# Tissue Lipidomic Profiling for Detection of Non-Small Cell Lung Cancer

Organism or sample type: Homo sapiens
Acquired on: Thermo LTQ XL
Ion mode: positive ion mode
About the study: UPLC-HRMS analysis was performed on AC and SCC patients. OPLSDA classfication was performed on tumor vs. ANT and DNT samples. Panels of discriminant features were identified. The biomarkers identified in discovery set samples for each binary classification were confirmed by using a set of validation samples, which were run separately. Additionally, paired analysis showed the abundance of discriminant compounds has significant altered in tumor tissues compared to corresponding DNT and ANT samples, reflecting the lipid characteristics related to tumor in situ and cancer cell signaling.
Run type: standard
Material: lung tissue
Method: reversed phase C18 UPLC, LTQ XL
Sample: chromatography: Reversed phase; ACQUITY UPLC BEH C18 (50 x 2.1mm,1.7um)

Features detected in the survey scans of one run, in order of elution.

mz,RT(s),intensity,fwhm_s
279.1616,558,4.7e3,26
651.6141,558,4.5e3,19
188.1263,558,2.1e3,19
199.1870,558,1.8e3,19
118.0851,561,5.2e4,55
88.0746,561,4.2e4,60
178.1231,561,4.1e3,28
384.3339,563,5.3e3,24
197.3365,565,1.1e4,18
708.5055,565,5.6e3,38
436.3434,568,1.1e4,31
199.2400,568,6.9e3,47
536.5714,568,2.0e3,15
120.0430,570,1.3e4,6
158.9634,570,4.3e3,10
238.0486,570,2.1e3,22
88.5518,570,1.8e3,61
98.0951,570,1.6e3,14
136.0744,570,1.6e3,7
141.1008,573,2.4e3,12
360.1770,573,1.2e3,6
168.1223,573,3.3e4,7
199.2463,573,2.3e3,34
178.1577,573,1.7e3,22
120.0432,574,1.8e4,7
151.0956,574,1.7e4,16
174.1264,574,5.4e3,34
112.0493,574,4.0e3,22
157.1323,574,2.0e3,37
204.1212,574,1.7e3,10
350.2636,574,1.6e3,17
796.9541,575,4.3e3,16
280.1638,575,3.7e3,29
338.3303,575,2.4e3,22
125.0697,575,2.3e3,22
166.0866,575,2.0e3,18
146.1162,575,2.0e3,19
186.1476,575,1.9e3,16
681.4815,575,1.9e3,8
197.2491,575,1.5e3,17
393.2889,575,1.4e3,9
53.9823,575,1.3e3,4
218.1387,576,2.3e3,19
98.0588,576,1.7e3,23
187.1268,576,1.7e3,14
191.0527,576,1.5e3,6
275.2753,576,1.2e3,9
60.0434,577,2.3e4,50
53.9801,577,1.4e3,11
116.1422,578,2.1e4,24
59.0482,578,1.9e4,370
90.9755,578,1.5e4,16
86.0588,578,3.1e3,9
161.1062,578,1.6e3,11
231.1146,578,1.5e3,17
213.1510,578,1.1e3,11
192.1372,578,1.0e3,9
163.1215,579,5.7e3,44
152.9459,579,2.2e3,8
182.9841,579,1.8e3,15
113.0697,579,1.7e3,11
197.3280,580,8.2e3,5
392.2880,580,4.9e3,7
122.0798,580,2.1e3,18
213.0042,580,1.9e3,11
328.2866,581,5.7e3,11
237.0919,581,3.4e3,34
709.5076,581,3.0e3,31
356.3129,581,2.4e3,44
143.1168,581,1.9e3,17
427.3869,582,1.4e3,8
121.1160,582,1.2e3,7
184.9840,583,3.7e3,29
177.1008,583,1.8e3,64
153.1008,583,1.6e3,17
272.2199,583,1.5e3,20
90.9755,584,1.8e4,5
96.0465,584,7.9e3,16
538.5215,584,4.3e3,21
796.9529,584,3.8e3,20
338.3260,584,2.7e3,16
172.1332,584,1.8e3,8
137.0457,584,1.6e3,11
132.0018,584,1.4e3,13
320.9680,584,1.4e3,26
120.0389,584,1.1e3,8
283.4441,584,1.0e3,9
315.8082,585,2.1e3,6
153.0726,585,1.9e3,17
360.3593,585,1.6e3,13
53.9919,585,1.6e3,7
246.2412,585,1.5e3,28
88.5490,585,1.5e3,11
174.1110,585,1.4e3,14
286.2352,585,1.4e3,9
144.1369,585,1.3e3,16
127.0856,585,1.2e3,5
53.9862,585,1.1e3,7
140.1583,586,9.6e2,7
53.9904,586,8.7e2,11
65.0182,588,2.1e3,19
318.3010,588,1.4e3,16
72.0798,589,7.4e3,54
239.1487,589,3.0e3,14
374.3464,589,2.9e3,25
141.1009,589,2.7e3,25
104.1058,589,1.8e3,21
115.0853,589,1.5e3,16
121.1233,590,4.2e3,13
537.5291,590,3.4e3,23
256.1764,590,3.1e3,31
302.3033,590,2.3e3,9
186.1474,590,1.7e3,27
53.9928,590,1.3e3,17
384.3384,591,6.0e3,5
76.0382,591,4.1e3,81
178.1243,591,2.1e3,6
429.4166,591,1.8e3,14
213.1513,591,1.6e3,8
288.9200,591,1.4e3,21
88.0746,592,3.5e4,4
199.2434,592,4.5e3,14
429.8525,592,3.6e3,20
205.0863,592,3.4e3,4
212.1500,592,3.4e3,6
136.0616,592,3.1e3,5
282.2801,592,1.6e3,8
171.9902,592,1.3e3,5
582.5870,593,2.7e3,15
338.3255,593,2.4e3,20
130.1588,593,2.0e3,10
196.1246,593,1.9e3,32
388.3943,593,1.8e3,13
583.5932,593,1.7e3,8
383.3981,593,1.7e3,12
236.1113,593,1.6e3,15
304.2983,593,1.0e3,10
144.9816,594,5.3e3,5
96.0797,594,1.8e3,28
53.5458,594,1.2e3,25
118.0852,595,5.5e4,41
537.5373,595,3.3e3,11
146.1164,595,2.1e3,22
386.3546,595,1.9e3,31
218.2099,595,1.4e3,30
354.3345,595,1.0e3,12
61.0639,596,5.7e4,10
171.1498,597,5.2e3,14
339.3421,597,2.5e3,19
432.2340,597,2.3e3,74
202.1424,597,1.6e3,11
159.1118,597,1.4e3,5
228.1965,598,3.2e3,21
325.2210,598,1.5e3,8
197.2507,598,1.4e3,7
432.3861,598,1.0e3,9
967.1643,599,2.5e3,13
161.0712,599,2.4e3,17
407.3287,599,2.0e3,26
152.9458,599,1.5e3,13
432.2391,599,1.3e3,14
113.1062,600,8.2e3,65
329.2897,600,2.0e3,11
315.8114,600,1.7e3,13
200.1633,600,1.6e3,8
139.0488,600,1.5e3,32
328.2623,600,1.3e3,10
152.0694,601,2.4e4,110
111.0905,601,1.4e4,65
96.0466,601,6.3e3,22
199.2404,601,5.1e3,26
167.0131,601,3.7e3,14
384.3341,601,3.7e3,15
158.1162,601,3.3e3,49
121.1246,601,2.7e3,4
205.0865,601,2.3e3,7
104.1139,601,2.3e3,43
178.1577,601,1.7e3,5
125.1060,601,1.5e3,20
153.1003,601,1.2e3,7
120.0433,602,2.1e4,96
197.1291,602,2.6e3,18
177.0341,602,2.1e3,22
338.3319,602,1.8e3,22
206.0883,602,1.3e3,9
205.0733,603,2.6e3,44
338.3189,603,1.3e3,11
130.1213,603,1.3e3,13
116.1422,604,1.8e4,24
220.9328,604,3.5e3,7
796.9496,604,3.5e3,27
618.9726,604,2.5e3,5
371.3241,604,1.8e3,8
284.2923,604,1.5e3,8
144.0801,604,1.3e3,4
155.1165,604,1.3e3,9
246.2412,604,1.2e3,12
173.0775,604,1.0e3,12
324.2189,605,5.0e3,27
146.1639,605,4.9e3,23
